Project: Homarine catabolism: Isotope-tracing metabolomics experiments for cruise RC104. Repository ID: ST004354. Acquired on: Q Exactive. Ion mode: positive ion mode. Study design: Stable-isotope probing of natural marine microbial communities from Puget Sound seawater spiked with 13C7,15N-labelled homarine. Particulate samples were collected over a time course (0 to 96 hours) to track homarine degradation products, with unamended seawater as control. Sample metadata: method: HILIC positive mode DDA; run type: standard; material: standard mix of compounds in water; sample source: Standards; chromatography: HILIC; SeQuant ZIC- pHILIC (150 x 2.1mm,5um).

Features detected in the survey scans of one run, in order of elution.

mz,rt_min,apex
298.249,1.49,5.7e3
432.238,1.54,2.4e4
387.180,1.54,1.0e4
415.211,1.54,7.1e3
195.122,1.54,6.1e3
274.057,1.56,5.9e3
183.078,1.59,2.3e4
150.027,1.59,1.3e4
190.050,1.59,1.3e4
404.206,1.61,1.9e4
218.139,1.61,8.0e3
307.096,1.61,7.0e3
151.123,1.61,6.1e3
256.133,1.64,8.5e3
300.217,1.64,6.8e3
204.087,1.68,1.1e4
123.117,1.68,8.5e3
226.122,1.71,1.2e4
427.108,1.71,5.8e3
160.097,1.74,1.3e4
353.352,1.74,6.6e3
245.095,1.74,6.4e3
141.139,1.74,6.3e3
228.123,1.74,6.1e3
183.102,1.74,5.8e3
172.097,1.76,1.9e4
213.094,1.76,7.7e3
246.170,1.79,7.2e3
354.336,1.79,6.6e3
169.122,1.79,6.3e3
337.329,1.81,5.7e3
395.238,1.83,1.6e4
83.101,1.86,7.3e3
170.154,1.86,5.9e3
332.170,1.88,1.6e4
187.144,1.93,9.7e3
154.123,1.93,9.4e3
143.107,1.96,1.2e4
182.190,1.96,6.4e3
125.096,1.98,8.7e3
131.082,2.00,6.0e3
181.170,2.03,6.0e3
181.163,2.06,8.3e3
82.049,2.06,6.7e3
289.248,2.06,6.6e3
107.086,2.06,6.4e3
142.004,2.06,6.4e3
172.133,2.08,7.8e3
222.112,2.08,6.0e3
610.183,2.10,7.5e3
219.047,2.10,6.5e3
576.237,2.13,1.7e4
79.042,2.15,7.6e3
239.149,2.15,7.6e3
500.294,2.15,6.7e3
354.336,2.15,6.6e3
771.350,2.15,6.6e3
77.039,2.15,6.2e3
221.136,2.15,6.0e3
645.240,2.18,1.2e4
213.094,2.18,1.2e4
261.143,2.18,7.2e3
599.312,2.18,7.1e3
152.107,2.18,6.2e3
554.255,2.20,2.1e4
195.123,2.20,1.4e4
138.091,2.20,1.1e4
641.344,2.20,1.1e4
515.315,2.20,9.9e3
225.196,2.20,9.0e3
668.316,2.20,8.8e3
500.284,2.20,8.1e3
521.358,2.22,2.6e4
130.065,2.22,1.8e4
234.135,2.22,9.7e3
142.086,2.22,6.7e3
340.348,2.22,6.6e3
555.307,2.25,2.5e4
312.229,2.25,2.1e4
293.093,2.25,1.6e4
540.287,2.25,9.9e3
83.021,2.25,9.3e3
295.090,2.25,8.8e3
88.022,2.25,7.7e3
582.244,2.25,7.7e3
258.156,2.25,7.1e3
213.146,2.25,7.0e3
799.445,2.25,7.0e3
171.138,2.25,6.9e3
578.260,2.25,6.4e3
212.164,2.25,6.4e3
128.070,2.25,6.3e3
619.362,2.27,1.9e4
664.420,2.27,1.7e4
83.101,2.27,6.8e3
210.058,2.27,6.4e3
555.258,2.27,5.9e3
709.515,2.27,5.8e3
95.050,2.29,1.4e4
619.409,2.29,6.5e3
275.117,2.32,9.6e3
644.245,2.32,8.1e3
67.030,2.32,6.9e3
691.392,2.32,6.1e3
292.223,2.32,5.8e3
140.107,2.34,7.4e3
264.159,2.34,6.9e3
540.276,2.34,6.5e3
377.243,2.34,6.0e3
243.087,2.37,2.0e4
353.191,2.37,1.9e4
110.060,2.37,1.5e4
252.123,2.37,1.3e4
359.134,2.37,1.1e4
234.097,2.37,6.1e3
290.123,2.39,2.6e4
151.096,2.39,2.2e4
306.181,2.39,2.2e4
168.123,2.39,2.0e4
202.180,2.39,1.3e4
138.055,2.39,1.0e4
156.102,2.39,9.1e3
181.026,2.39,8.4e3
98.060,2.39,7.5e3
166.086,2.39,6.4e3
183.102,2.39,6.1e3
83.056,2.42,1.9e4
204.123,2.42,1.4e4
265.069,2.42,1.1e4
297.192,2.42,8.9e3
225.123,2.42,7.5e3
245.139,2.42,7.0e3
82.066,2.42,6.9e3
158.081,2.42,6.8e3
186.076,2.44,2.2e4
154.086,2.44,1.3e4
186.222,2.44,1.3e4
228.123,2.44,9.6e3
140.021,2.44,7.5e3
84.045,2.44,7.5e3
128.082,2.44,7.4e3
198.112,2.44,6.9e3
162.929,2.46,1.1e4
209.052,2.46,1.0e4
163.033,2.46,1.0e4
152.070,2.46,5.8e3
86.084,2.49,2.4e4
168.946,2.49,1.9e4
137.984,2.49,1.7e4
201.207,2.49,1.5e4
148.034,2.49,8.1e3
126.066,2.49,6.7e3
161.999,2.49,6.2e3
352.259,2.49,6.2e3
231.929,2.51,1.4e4
166.980,2.51,9.1e3
158.986,2.51,8.8e3
151.012,2.51,6.9e3
318.112,2.51,6.2e3
117.139,2.51,6.0e3
226.107,2.51,5.9e3
192.944,2.54,1.7e4
212.033,2.54,1.5e4
234.918,2.54,1.5e4
226.936,2.54,1.2e4
202.921,2.54,1.1e4
203.955,2.54,1.0e4
206.025,2.54,8.8e3
166.975,2.54,7.9e3
111.067,2.54,7.3e3
248.940,2.54,7.3e3
182.024,2.54,7.1e3
188.128,2.54,6.1e3
102.034,2.56,2.4e4
166.046,2.56,1.7e4
274.057,2.56,9.3e3
247.906,2.56,8.3e3
207.059,2.56,7.4e3
253.923,2.56,7.4e3
427.389,2.56,7.2e3
184.920,2.56,7.0e3
298.908,2.56,6.2e3
275.091,2.59,8.2e3
296.051,2.59,8.1e3
94.547,2.59,6.3e3
96.064,2.59,6.1e3
168.025,2.59,6.0e3
319.054,2.61,2.0e4
106.972,2.61,9.5e3
141.954,2.61,8.2e3
160.901,2.63,1.0e4
400.887,2.63,9.1e3
202.918,2.63,8.2e3
157.028,2.63,6.3e3
225.029,2.63,6.2e3
256.059,2.66,1.3e4
232.963,2.66,9.2e3
213.931,2.66,8.0e3
341.036,2.66,8.0e3
188.027,2.68,8.1e3
146.925,2.68,6.5e3
404.032,2.71,9.6e3
184.889,2.71,9.1e3
332.279,2.71,7.0e3
292.223,2.71,5.8e3
148.993,2.73,2.0e4
147.959,2.73,1.8e4
232.937,2.73,9.5e3
112.100,2.73,7.2e3
195.123,2.73,7.0e3
123.046,2.76,1.0e4
277.922,2.76,8.4e3
113.071,2.76,7.4e3
214.069,2.76,6.2e3
427.108,2.76,5.9e3
125.062,2.78,6.6e3
180.109,2.80,1.1e4
195.122,2.80,9.6e3
96.045,2.83,1.4e4
94.547,2.83,9.5e3
123.941,2.85,1.6e4
119.061,2.85,1.0e4
247.884,2.85,6.4e3
216.020,2.85,6.2e3
149.117,2.85,6.1e3
124.052,2.88,2.5e4
118.123,2.88,6.4e3
208.918,2.88,6.1e3
268.105,2.90,9.0e3
275.022,2.90,7.0e3
124.041,2.93,2.1e4
215.089,2.93,1.2e4
300.997,2.93,6.1e3
420.331,2.95,6.7e3
131.043,3.00,1.5e4
123.046,3.00,7.8e3
82.049,3.00,6.8e3
230.038,3.02,1.1e4
186.988,3.02,9.5e3
212.040,3.02,9.0e3
353.352,3.05,5.9e3
249.083,3.07,1.0e4
125.082,3.07,6.2e3
188.958,3.10,7.5e3
212.053,3.10,6.1e3
213.147,3.12,7.4e3
170.117,3.12,5.8e3
115.039,3.17,6.2e3
169.994,3.17,5.9e3
110.060,3.17,5.8e3
293.960,3.19,5.8e3
295.033,3.24,1.8e4
354.041,3.24,1.4e4
228.015,3.24,1.1e4
195.122,3.24,9.7e3
193.095,3.24,8.4e3
128.143,3.24,6.6e3
83.047,3.24,6.6e3
124.041,3.26,2.0e4
306.181,3.26,9.9e3
272.258,3.26,8.8e3
216.066,3.26,8.5e3
228.137,3.26,7.7e3
83.056,3.28,1.9e4
210.058,3.28,8.8e3
268.154,3.28,8.6e3
155.118,3.28,8.4e3
240.232,3.28,8.2e3
109.084,3.28,6.5e3
121.089,3.28,6.0e3
241.133,3.31,2.1e4
170.084,3.31,1.2e4
147.009,3.31,1.2e4
67.030,3.31,8.3e3
396.073,3.31,8.2e3
403.154,3.31,8.0e3
323.269,3.31,7.6e3
316.987,3.31,7.5e3
213.139,3.31,7.2e3
211.169,3.31,6.4e3
131.082,3.31,5.9e3
123.093,3.31,5.7e3
339.161,3.33,2.0e4
83.066,3.33,1.8e4
316.086,3.33,1.5e4
314.064,3.33,1.1e4
610.184,3.33,8.6e3
143.154,3.33,8.2e3
224.957,3.33,7.8e3
399.358,3.33,7.4e3
412.250,3.33,7.4e3
171.138,3.33,7.1e3
340.348,3.33,6.9e3
293.010,3.35,2.2e4
154.119,3.35,2.0e4
392.287,3.35,8.9e3
93.022,3.35,8.7e3
344.298,3.35,7.6e3
270.075,3.37,1.6e4
126.066,3.37,9.0e3
294.206,3.37,7.7e3
330.965,3.39,2.4e4
303.108,3.39,1.5e4
104.107,3.39,1.2e4
91.123,3.39,9.6e3
423.166,3.42,2.2e4
60.058,3.42,1.4e4
119.035,3.42,1.4e4
151.096,3.42,1.1e4
101.079,3.42,8.7e3
332.149,3.44,2.3e4
150.054,3.44,1.9e4
149.946,3.44,1.5e4
142.123,3.47,1.4e4
150.037,3.47,1.3e4
300.120,3.47,1.2e4
361.165,3.47,1.2e4
208.130,3.47,1.2e4
319.154,3.47,1.2e4
385.361,3.47,1.0e4
149.117,3.47,9.7e3
277.044,3.49,2.4e4
150.048,3.49,2.3e4
150.102,3.49,2.3e4
150.050,3.49,1.7e4
150.207,3.49,1.7e4
182.118,3.49,1.5e4
150.047,3.49,1.4e4
79.042,3.49,8.9e3
140.082,3.49,8.3e3
275.175,3.51,1.5e4
149.605,3.51,1.3e4
201.207,3.51,1.3e4
109.051,3.51,1.2e4
229.049,3.51,1.2e4
120.043,3.51,1.2e4
296.045,3.51,9.3e3
399.969,3.51,7.4e3
148.062,3.53,2.3e4
235.080,3.53,2.0e4
250.051,3.53,2.0e4
363.159,3.53,1.9e4
145.097,3.53,1.8e4
121.051,3.53,1.8e4
380.078,3.53,1.8e4
269.942,3.53,1.8e4
215.089,3.53,1.6e4
83.101,3.55,1.2e4
83.021,3.55,1.2e4
149.070,3.58,2.2e4
140.011,3.58,1.4e4
319.054,3.58,1.3e4
168.063,3.58,1.1e4
191.104,3.58,1.1e4
230.037,3.58,9.5e3
82.866,3.58,8.1e3
96.056,3.60,1.3e4
213.095,3.60,8.8e3
60.045,3.62,2.5e4
236.073,3.62,1.9e4
181.163,3.62,1.0e4
242.222,3.62,8.7e3
128.071,3.65,1.1e4
129.102,3.65,1.0e4
211.169,3.65,9.7e3
172.152,3.65,9.7e3
165.139,3.67,1.5e4
116.107,3.67,1.4e4
199.180,3.67,1.2e4
240.170,3.67,1.1e4
275.022,3.67,1.0e4
109.101,3.67,9.0e3
680.479,3.67,8.8e3
89.060,3.67,6.9e3
332.279,3.67,6.2e3
176.143,3.69,1.5e4
493.327,3.69,1.2e4
176.107,3.69,9.7e3
316.284,3.69,9.7e3
144.174,3.69,9.2e3
275.117,3.69,9.0e3
112.100,3.69,8.1e3
96.045,3.69,8.0e3
289.175,3.69,7.4e3
379.100,3.71,1.8e4
247.005,3.71,1.7e4
117.066,3.71,1.4e4
228.232,3.71,1.4e4
356.024,3.71,1.3e4
188.041,3.71,1.1e4
114.066,3.71,9.3e3
212.053,3.71,8.7e3
84.045,3.71,8.2e3
94.546,3.74,1.2e4
332.020,3.74,8.7e3
399.358,3.74,8.4e3
202.216,3.74,8.4e3
93.022,3.74,7.9e3
330.264,3.74,7.5e3
111.067,3.74,7.3e3
